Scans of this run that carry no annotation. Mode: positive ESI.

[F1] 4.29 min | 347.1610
5–20 %: m/z 84.950; 135.137; 147.065; 182.960; 186.116; 187.123; 187.964; 203.143; 216.123; 252.166; 263.090; 270.130; 297.123; 315.131; 316.137
20–50 %: m/z 255.118
> 50 %: m/z 215.120; 347.165

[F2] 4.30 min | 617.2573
20–50 %: m/z 123.994; 227.113; 248.916; 255.113; 267.943; 291.941; 301.117; 331.954; 393.966; 558.008; 599.236
> 50 %: m/z 212.911; 245.938; 269.936; 299.139; 311.946; 477.989; 540.003

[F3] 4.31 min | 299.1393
> 50 %: m/z 98.976; 111.117; 130.891; 134.087; 135.118; 148.085; 163.112; 193.106; 209.163; 221.163; 225.104; 225.128; 229.122; 237.109; 255.117; 265.253; 297.194; 297.228

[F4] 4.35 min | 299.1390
≤ 5 %: m/z 174.058; 202.095; 205.047; 211.120; 235.168; 256.118
5–20 %: m/z 167.073; 182.089; 196.094; 240.125; 255.114; 267.113; 271.143; 272.150; 278.968; 283.022; 283.270
> 50 %: m/z 299.136

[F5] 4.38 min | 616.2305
20–50 %: m/z 221.951; 229.932; 239.099; 246.923; 283.133; 285.121; 288.930; 315.136; 364.117; 487.054; 518.261; 532.924; 583.253; 616.233
> 50 %: m/z 227.927; 245.935; 393.966; 540.005

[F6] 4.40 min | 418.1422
5–20 %: m/z 211.084; 211.126; 225.105; 226.107; 241.133; 243.092; 252.127; 271.095; 271.142; 272.099; 300.143; 323.145; 374.160
20–50 %: m/z 297.123; 331.111; 401.127
> 50 %: m/z 299.139; 418.146

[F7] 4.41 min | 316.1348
5–20 %: m/z 170.061; 244.066; 257.105
20–50 %: m/z 124.041; 213.104; 236.110; 241.099; 243.066; 257.246; 264.978; 279.119; 297.126; 298.217; 313.714
> 50 %: m/z 227.116; 255.112; 287.138; 299.136

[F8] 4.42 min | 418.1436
≤ 5 %: m/z 186.918; 211.096; 238.077; 244.102; 269.133; 300.130
5–20 %: m/z 227.112; 271.097; 284.089; 287.138; 331.116; 332.111; 340.169; 341.175; 401.111; 402.132
20–50 %: m/z 299.139
> 50 %: m/z 418.143

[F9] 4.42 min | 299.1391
5–20 %: m/z 109.099; 122.103; 137.119; 168.081; 175.120; 179.026; 187.104; 206.073; 211.126; 212.130; 215.097; 224.089; 225.078; 225.103; 229.209; 237.112; 239.116
> 50 %: m/z 299.141

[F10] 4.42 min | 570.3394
5–20 %: m/z 81.031; 167.030; 243.061; 289.957; 320.985; 367.095; 452.248; 480.409; 553.338; 567.276
20–50 %: m/z 186.081; 187.107; 307.068; 382.120; 412.209; 490.202
> 50 %: m/z 184.074; 570.335

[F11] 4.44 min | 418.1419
5–20 %: m/z 148.117; 166.089; 195.026; 207.111; 254.133; 381.044; 404.002
20–50 %: m/z 213.990; 237.116; 241.129; 269.085; 287.062; 299.130; 310.150; 323.976; 401.114
> 50 %: m/z 331.114; 418.144

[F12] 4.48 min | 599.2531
5–20 %: m/z 141.012; 187.084
20–50 %: m/z 176.875; 238.139; 255.125; 257.124; 259.145; 280.164; 284.118; 285.118; 300.159; 326.116; 405.162; 437.197; 451.553; 599.255
> 50 %: m/z 299.138; 301.121

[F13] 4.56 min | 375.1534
≤ 5 %: m/z 115.038; 207.123; 275.122; 352.979
5–20 %: m/z 137.096; 237.102; 276.044; 296.128; 297.134; 313.117; 313.159; 326.117; 339.138; 358.147; 359.151; 375.159
20–50 %: m/z 325.119
> 50 %: m/z 357.146

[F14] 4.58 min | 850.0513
5–20 %: m/z 83.021; 119.092; 120.080; 299.925; 319.940; 320.923; 332.253; 431.950; 491.717; 514.161; 675.981; 676.994; 744.095; 809.006; 809.261; 820.078; 840.290
> 50 %: m/z 807.999

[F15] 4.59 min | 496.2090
5–20 %: m/z 161.024; 166.089; 225.076; 227.112; 228.092; 244.120; 286.118; 287.149; 302.107; 354.282; 478.194; 496.204
20–50 %: m/z 243.113; 255.114; 285.125; 301.116; 494.243
> 50 %: m/z 303.135

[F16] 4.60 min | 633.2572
20–50 %: m/z 184.073; 239.122; 242.104; 253.097; 253.131; 255.115; 291.141; 299.105; 299.139; 301.120; 315.135; 317.113; 321.125; 583.300; 615.243
> 50 %: m/z 211.088; 600.244; 633.255

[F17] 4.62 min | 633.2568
5–20 %: m/z 107.085; 118.064; 174.090; 205.094; 272.128; 301.119; 344.174; 411.040; 428.160; 499.182; 524.234; 548.097; 571.314; 600.263; 616.348
20–50 %: m/z 104.107; 299.141
> 50 %: m/z 633.251

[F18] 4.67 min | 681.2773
5–20 %: m/z 164.092; 185.076; 229.093; 241.127; 268.124; 344.169
20–50 %: m/z 135.069; 205.100; 255.111; 297.125; 299.106; 299.146; 325.112; 381.144; 406.147; 650.255; 681.280
> 50 %: m/z 649.244

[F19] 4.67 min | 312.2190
5–20 %: m/z 102.989; 140.921; 180.033; 181.088; 184.917; 205.089; 214.022; 233.140; 239.077; 247.170; 253.156; 254.155; 255.037; 255.115; 297.226
20–50 %: m/z 157.058
> 50 %: m/z 85.029; 312.217

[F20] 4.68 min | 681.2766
5–20 %: m/z 148.077; 172.077; 190.085; 205.097; 231.120; 243.111; 253.097; 281.094; 299.072; 301.115; 380.102; 495.257; 514.186; 631.239; 650.251; 656.200
20–50 %: m/z 681.276
> 50 %: m/z 649.251

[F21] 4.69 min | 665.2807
5–20 %: m/z 229.102; 243.111; 271.106; 275.114; 285.123; 299.138; 300.135; 363.093; 603.240; 615.255
20–50 %: m/z 156.078; 191.083; 241.102; 255.112; 302.121; 303.135
> 50 %: m/z 301.117; 333.146

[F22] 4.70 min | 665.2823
5–20 %: m/z 256.118; 257.127; 286.088; 297.125; 315.124; 331.123; 334.150; 650.261
20–50 %: m/z 191.082; 229.092; 243.108; 283.107; 303.145; 615.252; 633.250
> 50 %: m/z 299.135; 301.119; 333.148

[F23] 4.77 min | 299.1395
≤ 5 %: m/z 85.067; 257.129
5–20 %: m/z 182.096; 188.950; 198.112; 202.086; 210.079; 211.089; 211.124; 212.132; 224.090; 225.101; 240.118; 255.211; 283.112; 284.116
20–50 %: m/z 271.142
> 50 %: m/z 299.141

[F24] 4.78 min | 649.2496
5–20 %: m/z 187.088; 238.111; 239.115; 265.099; 267.109; 286.128; 297.123; 310.105; 343.126; 531.234; 615.273
20–50 %: m/z 281.126; 301.124; 632.240; 649.255
> 50 %: m/z 299.140; 325.117; 631.240

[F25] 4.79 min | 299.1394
≤ 5 %: m/z 85.029; 85.100; 211.122; 221.120; 225.073; 239.130; 239.202; 249.113
5–20 %: m/z 125.060; 184.070; 197.074; 207.102; 225.104; 229.134; 270.128; 271.143; 293.073
> 50 %: m/z 299.142

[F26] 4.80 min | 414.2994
5–20 %: m/z 89.060; 120.077; 145.098; 154.022; 158.934; 197.134; 244.213; 276.934; 318.198; 370.211
20–50 %: m/z 244.178; 281.090; 329.199; 339.266; 343.296; 347.205; 412.318
> 50 %: m/z 414.295

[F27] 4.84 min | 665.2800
20–50 %: m/z 182.102; 189.104; 212.994; 224.883; 226.081; 242.099; 301.126; 306.129; 334.158; 382.181; 421.137; 486.901; 608.237; 663.270; 665.278
> 50 %: m/z 255.116; 299.138; 333.148

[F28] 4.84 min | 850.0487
5–20 %: m/z 82.925; 172.981; 205.945; 291.131; 300.918; 338.998; 359.942; 378.940; 419.840; 455.933; 503.262; 593.334; 597.096; 638.304; 675.986; 791.852; 850.049
> 50 %: m/z 808.006

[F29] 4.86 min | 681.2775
5–20 %: m/z 225.100; 240.126; 271.141; 284.110; 285.125; 286.130; 287.137; 337.158; 428.171; 482.199; 531.219; 549.681; 649.256; 681.273
20–50 %: m/z 300.143; 430.173
> 50 %: m/z 299.139; 429.164

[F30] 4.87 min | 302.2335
5–20 %: m/z 141.129; 146.049; 153.041; 165.023; 184.043; 185.931; 193.119; 204.940; 206.944; 211.127; 223.124; 241.026; 243.163; 252.161; 285.126
20–50 %: m/z 144.107
> 50 %: m/z 85.028; 302.237

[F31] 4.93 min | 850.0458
5–20 %: m/z 138.878; 164.958; 167.973; 216.098; 218.154; 288.099; 322.146; 405.223; 411.941; 431.962; 504.293; 535.093; 660.802; 675.969; 691.163; 808.978; 809.012
> 50 %: m/z 807.995

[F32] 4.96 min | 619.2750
20–50 %: m/z 104.106; 227.925; 229.918; 245.938; 246.919; 247.933; 274.935; 290.925; 299.140; 331.959; 351.962; 393.963; 413.977; 415.970; 455.998; 477.986; 619.267
> 50 %: m/z 540.003

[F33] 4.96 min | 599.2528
20–50 %: m/z 84.079; 102.053; 127.007; 225.105; 227.115; 238.111; 239.122; 266.101; 267.110; 278.771; 281.116; 387.168; 406.940; 413.167; 565.286; 584.247
> 50 %: m/z 184.075; 599.259

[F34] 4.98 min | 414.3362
5–20 %: m/z 162.133; 172.994; 193.124; 198.024; 200.022; 230.933; 256.123; 269.024; 292.984; 294.873; 296.090; 315.098; 315.147; 342.966; 351.127; 395.141; 399.105
> 50 %: m/z 414.340

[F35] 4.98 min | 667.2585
5–20 %: m/z 105.109; 188.078
20–50 %: m/z 162.091; 172.066; 206.104; 217.098; 229.127; 257.093; 271.020; 297.118; 301.117; 315.135; 333.154; 365.144; 450.083; 633.250
> 50 %: m/z 271.109; 667.263

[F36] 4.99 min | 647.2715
5–20 %: m/z 238.108; 255.111; 257.087; 271.106; 300.144; 301.116; 325.120; 331.133; 332.126; 514.189; 616.255
20–50 %: m/z 253.100; 299.139; 313.120; 329.150; 629.260; 630.264
> 50 %: m/z 647.271

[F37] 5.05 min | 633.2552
5–20 %: m/z 131.073; 162.088; 188.094; 191.121; 215.084; 217.099; 227.118; 269.131; 271.213; 299.139; 300.137; 301.125; 315.131; 333.140
20–50 %: m/z 174.089; 189.103; 255.115
> 50 %: m/z 633.261

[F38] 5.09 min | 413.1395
5–20 %: m/z 122.155; 157.102; 159.087; 188.151; 199.072; 207.118; 241.961; 283.119; 303.043; 325.779; 327.235; 349.002; 353.171; 411.135
20–50 %: m/z 133.102; 153.049; 247.910
> 50 %: m/z 142.939

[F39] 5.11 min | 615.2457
20–50 %: m/z 104.105; 105.114; 147.115; 184.073; 189.101; 198.991; 249.105; 255.112; 271.211; 277.117; 283.106; 301.138; 314.170; 567.131; 597.203; 599.240
> 50 %: m/z 582.248; 583.260

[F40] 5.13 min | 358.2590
5–20 %: m/z 87.079; 95.084; 98.978; 101.023; 136.075; 137.132; 146.057; 162.088; 171.116; 184.082; 191.078; 222.072; 231.110; 259.263; 266.093; 278.085; 339.192
> 50 %: m/z 358.261

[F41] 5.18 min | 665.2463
5–20 %: m/z 162.056; 187.092; 205.096; 218.083; 241.102; 269.095; 316.102; 316.135; 317.151; 334.109; 443.140; 529.206
20–50 %: m/z 189.074; 233.089; 315.097
> 50 %: m/z 188.072; 315.135; 333.108

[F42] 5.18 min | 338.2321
5–20 %: m/z 81.071; 85.027; 85.068; 93.066; 107.071; 113.967; 169.056; 181.049; 193.086; 202.109; 219.179; 220.168; 239.021; 271.086; 286.194; 307.113
20–50 %: m/z 135.113
> 50 %: m/z 338.229

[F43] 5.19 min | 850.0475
5–20 %: m/z 136.082; 151.008; 228.916; 233.157; 250.929; 251.059; 259.132; 276.129; 321.002; 393.718; 543.964; 555.011; 565.135; 631.833; 808.997; 839.467
20–50 %: m/z 850.050
> 50 %: m/z 807.996

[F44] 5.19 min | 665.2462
5–20 %: m/z 187.087; 191.081; 205.102; 232.084; 269.097; 291.098; 316.103; 334.112; 444.151; 461.164; 529.209; 629.227
20–50 %: m/z 188.071; 233.091; 315.099; 316.140
> 50 %: m/z 315.134; 333.108

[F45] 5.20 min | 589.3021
5–20 %: m/z 113.095; 139.006; 183.104; 223.094; 251.117; 299.137; 318.073; 356.271; 363.105; 421.079; 434.188; 538.213; 586.331; 587.277
20–50 %: m/z 348.209; 465.225; 589.300
> 50 %: m/z 184.074

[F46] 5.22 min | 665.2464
5–20 %: m/z 101.026; 187.088; 188.072; 205.097; 269.096; 287.142; 297.089; 316.103; 335.115; 461.162; 530.203
20–50 %: m/z 233.094; 316.143; 334.112; 443.154
> 50 %: m/z 315.101; 315.135; 333.107

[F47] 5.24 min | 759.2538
5–20 %: m/z 163.043; 199.061; 236.067; 272.087; 279.054; 285.073; 297.060; 521.159; 538.163
20–50 %: m/z 315.076; 431.176; 475.160; 520.163
> 50 %: m/z 235.065; 253.075; 271.087; 519.155; 537.164

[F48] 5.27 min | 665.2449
5–20 %: m/z 231.114; 232.075; 267.110; 363.148; 461.152; 493.228
20–50 %: m/z 187.084; 188.072; 205.095; 233.092; 269.092; 315.100; 316.133; 334.112; 444.148; 529.202
> 50 %: m/z 315.136; 333.111

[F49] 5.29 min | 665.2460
5–20 %: m/z 187.090; 242.107; 283.106; 315.100; 334.111; 338.125; 444.137; 650.183
20–50 %: m/z 188.072; 232.083; 233.094; 269.092; 443.140; 511.196; 529.207; 530.220
> 50 %: m/z 315.132; 333.112

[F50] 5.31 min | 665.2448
5–20 %: m/z 136.075; 299.139; 316.131; 352.156; 443.119; 461.149; 529.213; 530.221; 629.224; 631.250
20–50 %: m/z 187.084; 188.070; 205.100; 233.094; 241.099; 333.103
> 50 %: m/z 315.098; 315.134

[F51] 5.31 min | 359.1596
5–20 %: m/z 148.077; 164.072; 181.078; 184.077; 210.989; 213.095; 237.100; 239.124; 254.120; 283.195; 294.127; 313.123; 357.237
20–50 %: m/z 224.099; 226.110; 285.127; 299.142
> 50 %: m/z 359.159

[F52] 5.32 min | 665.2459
5–20 %: m/z 288.143; 511.187
20–50 %: m/z 148.074; 188.070; 233.088; 234.093; 269.091; 315.099; 316.107; 316.137; 334.110; 381.155; 461.160; 528.197; 530.214
> 50 %: m/z 315.139; 333.112; 443.148

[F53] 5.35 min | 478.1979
5–20 %: m/z 99.006; 143.084; 169.001; 209.116; 225.040; 238.109; 262.108; 273.130; 277.186; 303.143; 305.138; 400.152; 422.198; 459.207; 460.186; 465.703
20–50 %: m/z 318.159
> 50 %: m/z 478.194

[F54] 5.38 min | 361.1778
5–20 %: m/z 148.080; 172.094; 184.099; 187.085; 255.121; 256.095; 270.131; 329.158; 332.145
20–50 %: m/z 85.027; 136.079; 216.103; 224.089; 283.105; 315.137; 319.169; 361.174
> 50 %: m/z 233.128

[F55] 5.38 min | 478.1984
5–20 %: m/z 152.072; 164.927; 239.116; 261.140; 264.124; 287.112; 287.145; 346.947; 419.186; 422.209; 432.439; 439.996; 442.377; 450.245; 463.181
20–50 %: m/z 230.056; 424.886
> 50 %: m/z 478.193

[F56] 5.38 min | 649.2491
5–20 %: m/z 167.074; 188.073; 211.090; 213.100; 227.121; 230.959; 240.030; 280.971; 339.128; 355.170; 616.280; 617.255; 646.246
20–50 %: m/z 255.118; 300.150; 647.294; 649.251
> 50 %: m/z 299.141

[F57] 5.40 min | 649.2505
5–20 %: m/z 172.078; 205.099; 211.094; 284.110; 292.903; 295.108; 315.101; 315.133; 446.165; 578.746; 617.251; 641.332
20–50 %: m/z 255.115; 289.121; 300.146; 325.121; 649.247
> 50 %: m/z 299.136

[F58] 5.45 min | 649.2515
5–20 %: m/z 188.069; 211.089; 216.127; 233.094; 237.166; 242.104; 255.117; 271.141; 281.130; 303.144; 372.928; 427.133; 445.165; 446.188; 616.268; 649.257
20–50 %: m/z 300.143
> 50 %: m/z 299.137

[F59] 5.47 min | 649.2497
5–20 %: m/z 163.085; 164.106; 177.113; 187.087; 198.123; 211.126; 225.075; 243.113; 252.090; 297.139; 298.128; 315.096; 334.100; 351.151; 446.813; 603.368
20–50 %: m/z 445.157
> 50 %: m/z 299.140

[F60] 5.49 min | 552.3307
5–20 %: m/z 86.097; 202.178; 266.717; 283.238; 313.161; 314.226; 326.948; 342.190; 380.082; 436.034; 445.166; 455.293; 534.342; 550.319
20–50 %: m/z 454.295
> 50 %: m/z 104.107; 184.073; 552.334

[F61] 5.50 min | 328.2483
≤ 5 %: m/z 82.944; 83.085; 97.067; 118.079; 127.053; 129.065; 161.075; 164.074; 177.015; 250.071; 260.085; 264.923; 269.105; 307.139; 311.098
5–20 %: m/z 269.177
20–50 %: m/z 85.029
> 50 %: m/z 328.251

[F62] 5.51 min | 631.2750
5–20 %: m/z 171.116; 173.089; 253.094; 269.133; 283.104; 299.231; 333.105; 367.194; 381.320; 435.336; 444.203; 599.239
20–50 %: m/z 253.195; 300.140; 417.347; 631.274
> 50 %: m/z 299.139; 399.326

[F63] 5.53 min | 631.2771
5–20 %: m/z 167.091; 173.129; 187.147; 197.105; 209.089; 212.129; 225.106; 238.147; 299.112; 300.142; 322.180; 357.280; 382.318; 425.178; 429.169; 586.251
20–50 %: m/z 399.325
> 50 %: m/z 299.140

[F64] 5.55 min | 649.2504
5–20 %: m/z 101.028; 136.075; 225.072; 232.095; 233.092; 241.097; 300.148; 315.127; 340.147; 399.160; 427.148; 445.179; 472.293; 613.293; 647.231
20–50 %: m/z 120.079; 649.250
> 50 %: m/z 299.138

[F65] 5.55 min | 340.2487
5–20 %: m/z 93.069; 95.092; 154.992; 201.084; 208.144; 211.136; 225.166; 237.217; 263.236; 272.974; 279.169; 295.196; 326.052; 328.071; 329.220
20–50 %: m/z 85.028; 135.120
> 50 %: m/z 340.251

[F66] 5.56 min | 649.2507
5–20 %: m/z 120.082; 136.073; 190.078; 205.099; 242.102; 256.094; 283.105; 284.112; 301.121; 315.101; 341.126; 383.137; 443.140; 617.229; 647.231
20–50 %: m/z 445.158
> 50 %: m/z 299.138; 649.260

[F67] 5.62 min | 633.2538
5–20 %: m/z 86.099; 120.083; 121.078; 141.105; 165.077; 209.111; 225.099; 239.116; 255.110; 271.137; 285.126; 286.156; 300.138; 315.141; 628.424; 631.250
20–50 %: m/z 427.149
> 50 %: m/z 299.139

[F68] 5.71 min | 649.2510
5–20 %: m/z 197.102; 205.092; 211.124; 216.087; 225.102; 237.116; 241.135; 255.115; 315.096; 427.151; 446.170
20–50 %: m/z 84.082; 86.095; 300.140; 445.161; 475.341; 649.252
> 50 %: m/z 299.141

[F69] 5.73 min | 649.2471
5–20 %: m/z 120.082; 187.081; 209.097; 210.134; 229.101; 233.101; 240.128; 247.051; 250.037; 279.096; 337.194; 380.163; 408.251; 513.219
20–50 %: m/z 300.140; 445.157; 649.246
> 50 %: m/z 299.140

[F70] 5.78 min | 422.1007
5–20 %: m/z 232.031; 242.036; 256.070; 259.032; 289.029; 290.058; 319.047; 320.050; 346.085; 376.064
20–50 %: m/z 230.034; 260.027; 287.027; 288.023; 318.054
> 50 %: m/z 258.033; 286.025; 422.103

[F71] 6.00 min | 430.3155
> 50 %: m/z 78.010; 85.101; 97.069; 109.100; 135.005; 135.120; 137.104; 167.062; 167.099; 184.073; 206.110; 225.107; 245.113; 255.138; 264.063; 332.988; 363.061; 371.145

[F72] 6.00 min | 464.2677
5–20 %: m/z 190.171; 203.179; 206.002; 271.124; 285.189; 388.219
20–50 %: m/z 134.105; 135.121; 161.134; 194.082; 207.164; 389.078; 393.079; 405.233; 418.963; 446.259; 448.226
> 50 %: m/z 464.272

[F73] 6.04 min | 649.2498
5–20 %: m/z 86.097; 110.072; 198.079; 203.103; 212.128; 237.099; 291.101; 301.118; 312.033; 315.107; 320.947; 324.149; 359.125; 473.333; 497.147; 568.319
20–50 %: m/z 315.138
> 50 %: m/z 299.139

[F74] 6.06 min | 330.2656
5–20 %: m/z 75.043; 129.071; 142.079; 143.038; 149.104; 153.094; 162.059; 169.162; 181.085; 186.094; 191.142; 253.130; 280.096; 302.179; 328.190
20–50 %: m/z 271.182
> 50 %: m/z 85.028; 330.268

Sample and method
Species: Homo sapiens
Instrument: maXis 4G
Study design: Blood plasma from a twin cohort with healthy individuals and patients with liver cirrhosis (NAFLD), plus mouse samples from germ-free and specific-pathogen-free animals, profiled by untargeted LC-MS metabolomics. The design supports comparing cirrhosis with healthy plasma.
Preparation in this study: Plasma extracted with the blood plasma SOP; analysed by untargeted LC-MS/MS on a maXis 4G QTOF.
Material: blood plasma
Clinical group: healthy
Project: Nobel twin study blood plasma
Accession: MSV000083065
